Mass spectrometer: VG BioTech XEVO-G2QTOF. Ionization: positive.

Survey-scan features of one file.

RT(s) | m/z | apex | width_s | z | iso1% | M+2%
362 | 186.954 | 3.0e2 | 2 | - | - | -
362 | 572.246 | 4.9e2 | 2 | - | - | -
362 | 566.162 | 3.2e2 | 1 | - | - | -
363 | 110.020 | 4.6e2 | 1 | - | - | -
363 | 566.147 | 3.4e2 | 1 | - | - | -
363 | 609.181 | 4.2e2 | 1 | - | - | -
363 | 492.188 | 3.4e2 | 1 | 1 | 31 | -
363 | 511.201 | 4.1e2 | 2 | - | - | -
363 | 511.187 | 3.8e2 | 1 | - | - | -
363 | 169.977 | 2.9e2 | 3 | - | - | -
364 | 572.253 | 4.3e2 | 1 | - | - | -
364 | 211.132 | 4.6e2 | 1 | - | - | -
365 | 483.203 | 3.7e2 | 1 | - | - | -
365 | 544.205 | 3.1e2 | 1 | - | - | -
365 | 491.162 | 3.6e2 | 1 | - | - | -
365 | 609.152 | 3.1e2 | 1 | 1 | 55 | -
365 | 563.190 | 6.3e2 | 2 | - | - | -
366 | 130.967 | 3.8e2 | 1 | - | - | -
366 | 624.197 | 4.1e2 | 2 | - | - | -
366 | 609.158 | 5.8e2 | 1 | - | - | -
366 | 139.988 | 3.1e2 | 2 | - | - | -
367 | 622.207 | 3.4e2 | 1 | - | - | -
368 | 158.967 | 3.0e2 | 1 | - | - | -
368 | 110.020 | 3.9e2 | 3 | - | - | -
368 | 130.965 | 3.0e2 | 3 | - | - | -
369 | 213.146 | 4.7e2 | 1 | - | - | -
369 | 184.985 | 3.2e2 | 2 | - | - | -
369 | 623.211 | 3.2e2 | 1 | - | - | -
370 | 623.204 | 6.8e2 | 0 | 1 | 14 | -
370 | 153.127 | 3.2e2 | 1 | - | - | -
371 | 112.017 | 7.9e2 | 5 | 1 | 12 | -
371 | 110.021 | 4.0e2 | 0 | - | - | -
371 | 467.245 | 3.3e2 | 2 | - | - | -
371 | 110.019 | 4.5e2 | 3 | - | - | -
372 | 112.020 | 3.0e2 | 1 | - | - | -
372 | 467.239 | 3.5e2 | 2 | 1 | 23 | -
372 | 184.987 | 3.1e2 | 1 | - | - | -
372 | 511.197 | 4.2e2 | 1 | - | - | -
373 | 163.038 | 4.0e2 | 3 | - | - | -
373 | 130.966 | 3.3e2 | 3 | - | - | -
373 | 511.194 | 5.0e2 | 1 | - | - | -
373 | 465.225 | 3.9e2 | 2 | - | - | -
376 | 169.975 | 3.0e2 | 2 | - | - | -
376 | 169.978 | 3.2e2 | 3 | - | - | -
377 | 708.363 | 5.5e2 | 1 | - | - | -
378 | 163.038 | 3.5e2 | 2 | - | - | -
378 | 708.379 | 6.4e2 | 0 | 1 | 28 | -
378 | 130.008 | 4.1e2 | 2 | - | - | -
379 | 572.246 | 3.3e2 | 1 | - | - | -
379 | 153.124 | 3.5e2 | 1 | - | - | -
380 | 572.254 | 4.0e2 | 1 | - | - | -
380 | 169.976 | 3.0e2 | 2 | - | - | -
380 | 511.188 | 3.2e2 | 1 | - | - | -
381 | 545.224 | 7.0e2 | 2 | - | - | -
381 | 143.039 | 3.0e2 | 2 | - | - | -
381 | 219.174 | 3.4e2 | 3 | - | - | -
382 | 565.152 | 6.0e2 | 2 | - | - | -
382 | 139.987 | 3.6e2 | 2 | - | - | -
382 | 128.951 | 3.5e2 | 3 | - | - | -
383 | 186.955 | 2.9e2 | 3 | - | - | -
383 | 130.008 | 4.8e2 | 2 | - | - | -
384 | 509.188 | 7.9e2 | 1 | - | - | -
384 | 184.984 | 3.2e2 | 1 | - | - | -
386 | 90.506 | 3.2e2 | 1 | - | - | -
386 | 565.210 | 6.7e2 | 2 | - | - | -
387 | 184.985 | 3.7e2 | 4 | - | - | -
388 | 553.248 | 4.1e2 | 1 | - | - | -
388 | 425.309 | 5.3e2 | 1 | - | - | -
388 | 169.977 | 4.6e2 | 2 | - | - | -
389 | 407.286 | 3.5e2 | 1 | - | - | -
389 | 553.243 | 6.8e2 | 1 | - | - | -
389 | 691.371 | 5.7e2 | 2 | - | - | -
389 | 535.242 | 4.4e2 | 2 | 1 | 32 | -
389 | 425.305 | 7.0e2 | 1 | 1 | 28 | -
389 | 443.315 | 5.3e2 | 3 | - | - | -
389 | 710.373 | 3.5e2 | 1 | 1 | 47 | -
389 | 530.191 | 4.8e2 | 2 | - | - | -
389 | 553.252 | 4.8e2 | 1 | - | - | -
389 | 158.002 | 6.6e2 | 3 | - | - | -
390 | 692.376 | 3.3e2 | 1 | - | - | -
390 | 590.213 | 3.3e2 | 4 | - | - | -
390 | 553.238 | 4.4e2 | 1 | - | - | -
391 | 618.310 | 3.0e2 | 1 | - | - | -
391 | 153.131 | 3.7e2 | 0 | - | - | -
391 | 111.521 | 3.6e2 | 2 | - | - | -
391 | 709.379 | 4.3e2 | 1 | - | - | -
392 | 184.986 | 3.2e2 | 1 | - | - | -
392 | 153.127 | 3.3e2 | 1 | - | - | -
392 | 158.003 | 7.1e2 | 7 | - | - | -
393 | 111.521 | 3.1e2 | 1 | - | - | -
393 | 169.977 | 3.2e2 | 1 | - | - | -
393 | 110.019 | 4.1e2 | 2 | - | - | -
393 | 163.038 | 3.6e2 | 1 | - | - | -
393 | 128.950 | 3.0e2 | 1 | - | - | -
393 | 565.222 | 3.3e2 | 3 | - | - | -
396 | 528.219 | 3.4e2 | 0 | - | - | -
396 | 184.985 | 3.3e2 | 2 | - | - | -
396 | 110.019 | 3.4e2 | 2 | - | - | -
396 | 169.977 | 3.6e2 | 1 | - | - | -
396 | 186.954 | 3.2e2 | 1 | - | - | -
397 | 529.230 | 5.8e2 | 1 | 1 | 32 | -
397 | 595.272 | 3.1e2 | 1 | - | - | -
397 | 475.172 | 4.8e2 | 1 | - | - | -
397 | 325.589 | 3.2e2 | 3 | - | - | -
398 | 544.218 | 3.3e2 | 1 | - | - | -
398 | 326.086 | 4.4e2 | 2 | - | - | -
398 | 1022.403 | 3.0e2 | 1 | - | - | -
398 | 450.201 | 3.5e2 | 2 | - | - | -
398 | 1038.373 | 3.1e2 | 1 | - | - | -
398 | 550.158 | 4.3e2 | 2 | - | - | -
398 | 333.589 | 4.2e2 | 1 | - | - | -
398 | 1021.371 | 3.2e2 | 2 | 1 | 103 | -
398 | 556.254 | 4.3e2 | 2 | - | - | -
398 | 1037.382 | 4.1e2 | 1 | 1 | 78 | -
398 | 530.225 | 3.0e2 | 1 | - | - | -
398 | 510.186 | 6.6e2 | 1 | - | - | -
398 | 568.219 | 3.9e2 | 2 | 1 | 50 | -
398 | 565.149 | 5.5e2 | 2 | - | - | -
398 | 475.179 | 3.8e2 | 1 | - | - | -
398 | 1021.397 | 3.7e2 | 3 | - | - | -
398 | 326.087 | 3.5e2 | 2 | - | - | -
399 | 431.190 | 3.9e2 | 1 | - | - | -
399 | 325.584 | 3.8e2 | 1 | - | - | -
399 | 110.020 | 3.6e2 | 1 | - | - | -
399 | 535.233 | 6.7e2 | 1 | 1 | 43 | -
399 | 334.081 | 4.5e2 | 2 | - | - | -
400 | 544.232 | 3.1e2 | 1 | 1 | 27 | -
400 | 468.239 | 3.0e2 | 1 | - | - | -
400 | 535.238 | 6.2e2 | 3 | 1 | 37 | -
400 | 512.209 | 4.5e2 | 1 | - | - | -
400 | 449.204 | 3.6e2 | 1 | - | - | -
400 | 324.093 | 3.4e2 | 1 | - | - | -
400 | 495.186 | 4.0e2 | 2 | - | - | -
400 | 495.206 | 3.6e2 | 1 | - | - | -
400 | 468.248 | 3.2e2 | 3 | - | - | -
400 | 333.588 | 3.0e2 | 1 | - | - | -
400 | 836.423 | 3.4e2 | 2 | - | - | -
400 | 130.005 | 3.2e2 | 1 | - | - | -
401 | 184.984 | 3.8e2 | 1 | - | - | -
401 | 90.505 | 3.8e2 | 1 | - | - | -
401 | 528.212 | 4.7e2 | 1 | - | - | -
402 | 110.019 | 4.3e2 | 2 | - | - | -
402 | 494.192 | 3.8e2 | 1 | - | - | -
403 | 130.005 | 3.0e2 | 1 | - | - | -
404 | 163.039 | 3.6e2 | 2 | - | - | -
404 | 110.018 | 3.5e2 | 1 | - | - | -
404 | 527.198 | 7.5e2 | 1 | 1 | 26 | -
404 | 139.984 | 3.0e2 | 1 | - | - | -
404 | 493.187 | 4.6e2 | 1 | - | - | -
405 | 495.201 | 3.5e2 | 2 | - | - | -
405 | 90.506 | 3.5e2 | 2 | - | - | -
407 | 509.176 | 4.3e2 | 2 | - | - | -
407 | 199.170 | 3.2e2 | 2 | - | - | -
407 | 130.007 | 3.7e2 | 3 | - | - | -
407 | 158.003 | 7.5e2 | 8 | - | - | -
408 | 128.952 | 3.0e2 | 1 | - | - | -
409 | 163.040 | 3.4e2 | 2 | - | - | -
409 | 110.020 | 3.7e2 | 5 | - | - | -
410 | 184.987 | 3.4e2 | 3 | - | - | -
410 | 510.185 | 3.6e2 | 3 | - | - | -
410 | 520.207 | 3.0e2 | 2 | - | - | -
410 | 157.999 | 5.6e2 | 1 | - | - | -
411 | 509.172 | 4.9e2 | 1 | - | - | -
411 | 421.246 | 3.9e2 | 1 | - | - | -
411 | 586.223 | 3.5e2 | 1 | 1 | 53 | -
411 | 163.039 | 3.0e2 | 1 | - | - | -
412 | 586.234 | 3.3e2 | 3 | - | - | -
412 | 509.175 | 5.8e2 | 1 | - | - | -
413 | 393.247 | 2.9e2 | 2 | - | - | -
413 | 158.961 | 7.6e2 | 8 | - | - | -
413 | 158.964 | 4.8e2 | 1 | - | - | -
413 | 163.039 | 3.2e2 | 2 | - | - | -
413 | 130.009 | 3.9e2 | 2 | - | - | -
413 | 139.988 | 3.9e2 | 2 | - | - | -
414 | 519.201 | 2.9e2 | 1 | - | - | -
414 | 565.202 | 3.4e2 | 1 | - | - | -
415 | 184.984 | 4.4e2 | 1 | - | - | -
415 | 110.019 | 3.2e2 | 2 | - | - | -
415 | 228.196 | 4.3e2 | 1 | - | - | -
415 | 671.342 | 3.6e2 | 2 | - | - | -
415 | 631.275 | 3.4e2 | 3 | - | - | -
416 | 630.284 | 3.7e2 | 1 | - | - | -
416 | 158.002 | 6.6e2 | 2 | - | - | -
416 | 630.268 | 4.2e2 | 1 | - | - | -
417 | 158.005 | 5.3e2 | 1 | - | - | -
418 | 90.507 | 3.2e2 | 2 | - | - | -
418 | 163.039 | 3.8e2 | 2 | - | - | -
419 | 110.020 | 4.1e2 | 2 | - | - | -
419 | 158.005 | 8.2e2 | 1 | - | - | -
420 | 184.986 | 4.7e2 | 1 | - | - | -
422 | 163.039 | 3.7e2 | 2 | - | - | -
422 | 130.007 | 4.1e2 | 4 | - | - | -
423 | 139.986 | 3.0e2 | 1 | - | - | -
424 | 130.010 | 5.2e2 | 1 | - | - | -
424 | 169.978 | 3.8e2 | 1 | - | - | -
424 | 158.961 | 7.0e2 | 8 | - | - | -
425 | 184.988 | 4.1e2 | 1 | - | - | -
426 | 90.506 | 3.0e2 | 1 | - | - | -
427 | 111.520 | 3.2e2 | 2 | - | - | -
427 | 184.984 | 3.4e2 | 5 | - | - | -
428 | 139.987 | 3.3e2 | 1 | - | - | -
428 | 130.007 | 4.0e2 | 1 | - | - | -
430 | 111.521 | 3.5e2 | 1 | - | - | -
431 | 110.020 | 4.0e2 | 4 | - | - | -
432 | 130.009 | 3.6e2 | 3 | - | - | -
433 | 184.985 | 4.3e2 | 10 | - | - | -
433 | 163.039 | 3.4e2 | 2 | - | - | -
434 | 111.522 | 4.1e2 | 1 | - | - | -
435 | 130.007 | 3.4e2 | 1 | - | - | -
435 | 139.990 | 3.4e2 | 2 | - | - | -
439 | 130.007 | 3.5e2 | 1 | - | - | -
439 | 169.974 | 3.5e2 | 1 | - | - | -
439 | 111.525 | 3.1e2 | 1 | - | - | -
439 | 158.962 | 7.1e2 | 3 | - | - | -
440 | 90.506 | 4.3e2 | 2 | - | - | -
440 | 130.011 | 3.0e2 | 1 | - | - | -
441 | 139.986 | 4.3e2 | 2 | - | - | -
441 | 111.520 | 3.2e2 | 2 | - | - | -
444 | 110.018 | 3.0e2 | 0 | - | - | -
445 | 149.020 | 3.0e2 | 1 | - | - | -
445 | 111.521 | 4.8e2 | 0 | - | - | -
446 | 184.985 | 4.9e2 | 3 | - | - | -
446 | 139.990 | 3.9e2 | 1 | - | - | -
446 | 158.961 | 5.8e2 | 5 | - | - | -
447 | 245.078 | 3.4e2 | 1 | - | - | -
447 | 223.097 | 4.8e2 | 1 | - | - | -
448 | 90.505 | 4.5e2 | 2 | - | - | -
448 | 184.988 | 4.8e2 | 3 | - | - | -
448 | 450.231 | 3.0e2 | 1 | - | - | -
449 | 158.001 | 5.3e2 | 1 | - | - | -
449 | 245.076 | 3.4e2 | 1 | - | - | -
451 | 110.020 | 3.6e2 | 4 | - | - | -
451 | 158.003 | 5.3e2 | 4 | - | - | -
451 | 163.037 | 3.0e2 | 2 | - | - | -
452 | 90.505 | 4.1e2 | 1 | - | - | -
452 | 139.987 | 3.5e2 | 1 | - | - | -
452 | 90.505 | 4.4e2 | 1 | - | - | -
454 | 163.038 | 3.2e2 | 9 | - | - | -
454 | 158.001 | 5.6e2 | 2 | - | - | -
455 | 169.977 | 3.0e2 | 1 | - | - | -
456 | 158.959 | 4.3e2 | 1 | - | - | -
457 | 111.521 | 3.5e2 | 2 | - | - | -
458 | 130.008 | 3.1e2 | 2 | - | - | -
458 | 251.201 | 3.4e2 | 1 | - | - | -
458 | 90.505 | 3.9e2 | 1 | - | - | -
459 | 90.508 | 3.1e2 | 1 | - | - | -
460 | 111.522 | 3.4e2 | 2 | - | - | -
461 | 158.003 | 5.5e2 | 7 | - | - | -
462 | 184.985 | 5.7e2 | 19 | - | - | -
462 | 549.147 | 3.5e2 | 1 | - | - | -
462 | 172.167 | 6.4e2 | 1 | - | - | -
462 | 494.193 | 4.2e2 | 1 | - | - | -
462 | 139.989 | 3.2e2 | 1 | - | - | -
463 | 316.105 | 3.5e2 | 1 | - | - | -
463 | 304.570 | 5.3e2 | 1 | - | - | -
463 | 552.219 | 5.8e2 | 2 | 1 | 41 | -
463 | 324.091 | 3.2e2 | 2 | - | - | -
463 | 90.506 | 4.0e2 | 2 | - | - | -
463 | 113.017 | 3.0e2 | 1 | - | - | -
463 | 514.209 | 3.1e2 | 1 | - | - | -
464 | 304.574 | 7.8e2 | 4 | 2 | 41 | -
464 | 345.606 | 3.7e2 | 2 | - | - | -
464 | 324.084 | 3.6e2 | 1 | - | - | -
464 | 1059.346 | 3.2e2 | 1 | - | - | -
464 | 316.100 | 3.6e2 | 3 | 2 | 29 | -
464 | 305.570 | 3.3e2 | 1 | - | - | -
464 | 529.219 | 3.8e2 | 0 | - | - | -
464 | 345.598 | 3.5e2 | 1 | - | - | -
464 | 305.581 | 3.1e2 | 1 | - | - | -
465 | 308.112 | 3.5e2 | 4 | - | - | -
465 | 326.587 | 3.0e2 | 2 | - | - | -
465 | 158.960 | 4.4e2 | 1 | - | - | -
465 | 552.232 | 3.0e2 | 1 | - | - | -
465 | 528.219 | 6.6e2 | 1 | - | - | -
465 | 345.602 | 3.6e2 | 1 | - | - | -
466 | 549.147 | 7.3e2 | 1 | - | - | -
466 | 110.020 | 3.3e2 | 1 | - | - | -
466 | 326.085 | 4.5e2 | 1 | 2 | 60 | -
467 | 513.211 | 8.1e2 | 1 | - | - | -
467 | 326.085 | 3.8e2 | 0 | - | - | -
467 | 110.020 | 3.0e2 | 3 | - | - | -
470 | 130.008 | 3.0e2 | 2 | - | - | -
470 | 158.002 | 5.7e2 | 5 | - | - | -
471 | 111.521 | 4.3e2 | 1 | - | - | -
471 | 139.987 | 3.8e2 | 12 | - | - | -
471 | 113.015 | 3.9e2 | 0 | - | - | -
471 | 90.506 | 4.6e2 | 6 | - | - | -
472 | 184.987 | 4.5e2 | 1 | - | - | -
473 | 158.962 | 5.6e2 | 1 | - | - | -
473 | 158.003 | 4.7e2 | 5 | - | - | -
474 | 184.986 | 3.9e2 | 1 | - | - | -
475 | 110.019 | 3.3e2 | 1 | - | - | -
476 | 281.250 | 3.8e2 | 1 | 1 | 23 | -
476 | 163.039 | 3.3e2 | 1 | - | - | -
476 | 113.017 | 3.0e2 | 1 | - | - | -
476 | 158.962 | 5.1e2 | 3 | - | - | -
476 | 139.989 | 4.7e2 | 2 | - | - | -
477 | 158.002 | 4.4e2 | 3 | - | - | -
477 | 90.506 | 4.4e2 | 1 | - | - | -
477 | 130.009 | 3.6e2 | 1 | - | - | -
478 | 139.988 | 3.7e2 | 1 | - | - | -
479 | 158.958 | 2.9e2 | 1 | - | - | -
479 | 184.985 | 5.4e2 | 10 | - | - | -
479 | 281.248 | 3.0e2 | 0 | - | - | -
480 | 139.987 | 3.8e2 | 3 | - | - | -
480 | 110.018 | 3.0e2 | 1 | - | - | -
481 | 90.505 | 4.1e2 | 1 | - | - | -
481 | 158.000 | 3.3e2 | 1 | - | - | -
482 | 163.038 | 3.7e2 | 1 | - | - | -
482 | 169.979 | 3.1e2 | 1 | - | - | -
482 | 139.988 | 4.4e2 | 8 | - | - | -
482 | 158.963 | 3.5e2 | 1 | - | - | -
483 | 91.504 | 3.0e2 | 0 | - | - | -
483 | 90.507 | 3.3e2 | 1 | - | - | -
483 | 113.016 | 3.2e2 | 2 | - | - | -
484 | 224.167 | 3.4e2 | 3 | - | - | -
485 | 158.002 | 4.9e2 | 5 | - | - | -
486 | 110.019 | 3.6e2 | 1 | - | - | -
487 | 158.006 | 3.7e2 | 1 | - | - | -
488 | 163.040 | 3.1e2 | 1 | - | - | -
488 | 129.127 | 5.0e2 | 3 | - | - | -
488 | 139.985 | 4.3e2 | 1 | - | - | -
489 | 281.251 | 3.0e2 | 1 | - | - | -
489 | 184.984 | 5.5e2 | 2 | 1 | 12 | -
489 | 158.000 | 3.1e2 | 1 | - | - | -
490 | 163.040 | 3.3e2 | 1 | - | - | -
490 | 184.985 | 5.0e2 | 1 | - | - | -
490 | 112.518 | 3.4e2 | 1 | - | - | -
492 | 184.985 | 6.1e2 | 2 | - | - | -
492 | 224.162 | 3.8e2 | 0 | - | - | -
492 | 158.002 | 3.9e2 | 7 | - | - | -
494 | 139.987 | 4.1e2 | 7 | - | - | -
495 | 90.506 | 3.9e2 | 2 | - | - | -
495 | 186.979 | 3.2e2 | 2 | - | - | -
495 | 113.016 | 3.2e2 | 1 | - | - | -
496 | 184.986 | 5.9e2 | 2 | - | - | -
496 | 158.961 | 4.4e2 | 4 | - | - | -
497 | 158.005 | 3.7e2 | 1 | - | - | -
498 | 281.249 | 3.0e2 | 2 | - | - | -
498 | 163.038 | 3.2e2 | 4 | - | - | -
498 | 199.169 | 3.4e2 | 3 | - | - | -
498 | 157.999 | 3.2e2 | 1 | - | - | -
500 | 90.507 | 4.9e2 | 2 | - | - | -
500 | 111.117 | 5.5e2 | 3 | - | - | -
500 | 279.233 | 4.1e2 | 2 | - | - | -
501 | 199.171 | 3.1e2 | 2 | - | - | -
501 | 158.962 | 3.7e2 | 4 | - | - | -
502 | 139.988 | 4.8e2 | 4 | - | - | -
502 | 111.521 | 5.5e2 | 1 | - | - | -
502 | 158.959 | 3.0e2 | 2 | - | - | -
503 | 158.002 | 3.7e2 | 2 | - | - | -
503 | 90.508 | 3.6e2 | 2 | - | - | -
504 | 163.037 | 3.2e2 | 1 | - | - | -
504 | 184.981 | 3.0e2 | 1 | - | - | -
504 | 279.235 | 3.3e2 | 2 | - | - | -
505 | 158.962 | 3.2e2 | 1 | - | - | -
506 | 163.040 | 3.2e2 | 1 | - | - | -
507 | 158.960 | 3.4e2 | 4 | - | - | -
507 | 111.521 | 4.9e2 | 3 | - | - | -
508 | 139.986 | 4.7e2 | 2 | - | - | -
508 | 158.003 | 3.9e2 | 2 | - | - | -
508 | 139.988 | 4.8e2 | 6 | - | - | -
508 | 113.017 | 3.5e2 | 3 | - | - | -
509 | 279.231 | 3.8e2 | 1 | 1 | 18 | -
509 | 297.244 | 3.2e2 | 1 | - | - | -
511 | 90.505 | 4.9e2 | 1 | - | - | -
511 | 163.041 | 3.9e2 | 1 | - | - | -
511 | 186.982 | 3.1e2 | 1 | - | - | -
512 | 158.960 | 3.5e2 | 2 | - | - | -
512 | 90.503 | 3.0e2 | 1 | - | - | -
512 | 279.236 | 3.8e2 | 1 | - | - | -
512 | 139.987 | 5.0e2 | 5 | - | - | -
512 | 163.038 | 3.3e2 | 2 | - | - | -
512 | 113.018 | 3.2e2 | 2 | - | - | -
512 | 224.162 | 3.1e2 | 2 | - | - | -
512 | 158.000 | 3.7e2 | 1 | - | - | -
512 | 130.008 | 2.9e2 | 1 | - | - | -
513 | 111.521 | 4.9e2 | 1 | - | - | -
514 | 90.508 | 3.1e2 | 1 | - | - | -
514 | 163.040 | 3.6e2 | 1 | - | - | -
516 | 158.960 | 3.5e2 | 1 | - | - | -
516 | 297.238 | 3.4e2 | 1 | - | - | -
516 | 186.980 | 3.1e2 | 2 | - | - | -
517 | 156.989 | 3.1e2 | 1 | - | - | -
518 | 279.232 | 3.6e2 | 6 | - | - | -
518 | 163.037 | 5.6e2 | 1 | - | - | -
518 | 90.506 | 5.0e2 | 3 | - | - | -
519 | 111.522 | 5.4e2 | 4 | - | - | -
519 | 113.016 | 3.4e2 | 1 | - | - | -
519 | 184.983 | 4.9e2 | 2 | - | - | -
519 | 184.985 | 6.2e2 | 4 | - | - | -
520 | 163.041 | 3.6e2 | 1 | - | - | -
520 | 158.003 | 3.3e2 | 3 | - | - | -
521 | 111.520 | 4.1e2 | 2 | - | - | -
522 | 158.960 | 3.1e2 | 6 | - | - | -
523 | 158.964 | 3.3e2 | 1 | - | - | -
524 | 279.236 | 3.4e2 | 1 | - | - | -
524 | 184.985 | 7.5e2 | 6 | - | - | -
524 | 90.506 | 6.3e2 | 2 | - | - | -
525 | 113.016 | 3.3e2 | 1 | - | - | -
